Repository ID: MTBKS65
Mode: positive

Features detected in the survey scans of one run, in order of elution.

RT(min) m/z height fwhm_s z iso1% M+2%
50.93 125.346 1.0e4 31 - - -
50.96 309.998 2.7e4 20 - - -
50.96 628.170 8.9e3 36 - - -
50.96 562.831 7.7e3 18 - - -
50.99 189.018 1.8e4 36 - - -
50.99 363.174 1.7e4 16 - - -
50.99 304.646 9.6e3 31 - - -
50.99 235.187 5.3e3 18 - - -
51.02 658.510 1.5e4 20 - - -
51.02 1119.659 1.3e4 31 - - -
51.02 810.341 7.9e3 12 - - -
51.05 610.306 1.1e4 89 - - -
51.05 704.210 1.1e4 12 - - -
51.05 924.271 9.8e3 9 - - -
51.08 931.619 1.9e4 12 - - -
51.08 818.915 1.5e4 23 - - -
51.08 363.187 9.0e3 20 - - -
51.11 430.371 2.9e4 33 1 37 -
51.11 625.276 2.4e4 68 - - -
51.11 363.174 1.8e4 18 - - -
51.11 998.289 1.7e4 29 - - -
51.11 304.634 1.6e4 132 - - -
51.11 1102.632 1.1e4 36 - - -
51.11 1160.735 1.1e4 12 - - -
51.13 235.165 2.2e4 36 - - -
51.13 810.437 1.3e4 49 2 87 -
51.13 117.591 7.5e3 34 - - -
51.16 930.616 2.6e4 23 - - -
51.16 737.495 1.5e4 51 - - -
51.16 1286.171 1.3e4 25 - - -
51.16 1107.678 1.3e4 20 - - -
51.16 555.175 1.3e4 41 - - -
51.16 562.846 1.2e4 18 - - -
51.16 1000.288 1.2e4 32 - - -
51.16 1139.585 1.2e4 22 - - -
51.16 304.645 1.1e4 20 - - -
51.19 818.414 1.8e4 38 - - -
51.19 641.271 1.7e4 75 - - -
51.19 590.486 1.2e4 25 - - -
51.19 1126.614 9.0e3 18 - - -
51.22 768.526 2.1e4 31 - - -
51.22 1495.768 1.8e4 25 - - -
51.25 235.165 2.0e4 13 - - -
51.25 189.018 1.9e4 36 - - -
51.25 235.174 1.6e4 65 - - -
51.25 117.590 1.4e4 43 - - -
51.25 852.248 1.1e4 25 - - -
51.28 304.641 2.7e4 204 - - -
51.28 376.021 2.4e4 18 - - -
51.28 378.018 1.9e4 7 - - -
51.28 336.326 1.6e4 15 - - -
51.28 768.548 1.4e4 22 1 51 -
51.28 1125.761 1.3e4 148 - - -
51.28 696.349 8.6e3 11 - - -
51.32 570.457 1.9e4 11 - - -
51.32 117.589 1.5e4 72 - - -
51.32 223.539 1.2e4 20 - - -
51.32 1186.181 1.2e4 16 - - -
51.35 773.518 2.1e4 29 - - -
51.35 1359.812 1.8e4 27 - - -
51.35 309.004 8.0e3 11 - - -
51.38 589.483 2.2e4 40 - - -
51.38 537.149 9.1e3 18 - - -
51.38 1156.777 7.1e3 18 - - -
51.41 1123.794 1.1e4 42 - - -
51.41 769.527 9.3e3 16 - - -
51.44 1360.812 1.6e4 18 - - -
51.44 1147.327 1.4e4 15 - - -
51.47 570.458 2.4e4 39 - - -
51.47 735.571 1.7e4 27 - - -
51.47 117.589 1.6e4 63 - - -
51.47 727.379 1.5e4 13 - - -
51.47 734.533 1.0e4 36 - - -
51.47 924.271 9.6e3 17 - - -
51.47 628.170 8.9e3 46 - - -
51.47 236.187 6.7e3 20 - - -
51.50 377.046 1.6e4 43 - - -
51.50 223.541 1.3e4 20 - - -
51.50 608.268 1.3e4 116 - - -
51.50 235.160 7.4e3 16 - - -
51.53 733.504 1.5e4 22 - - -
51.53 1124.797 1.3e4 34 - - -
51.53 188.021 1.3e4 31 - - -
51.53 366.290 1.2e4 16 - - -
51.53 1121.736 9.8e3 36 - - -
51.56 1139.728 1.1e4 20 - - -
51.56 732.612 7.1e3 29 - - -
51.59 366.276 2.4e4 18 2 43 -
51.59 751.537 1.1e4 20 - - -
51.59 1372.380 1.0e4 16 - - -
51.59 734.586 7.3e3 14 - - -
51.62 733.550 2.2e4 22 - - -
51.62 189.015 2.2e4 18 - - -
51.62 562.320 1.8e4 107 - - -
51.62 1132.740 1.7e4 48 - - -
51.62 727.348 1.7e4 30 - - -
51.62 304.646 1.4e4 36 - - -
51.65 1060.682 2.1e4 137 - - -
51.65 579.270 9.3e3 25 - - -
51.65 1119.769 7.3e3 16 - - -
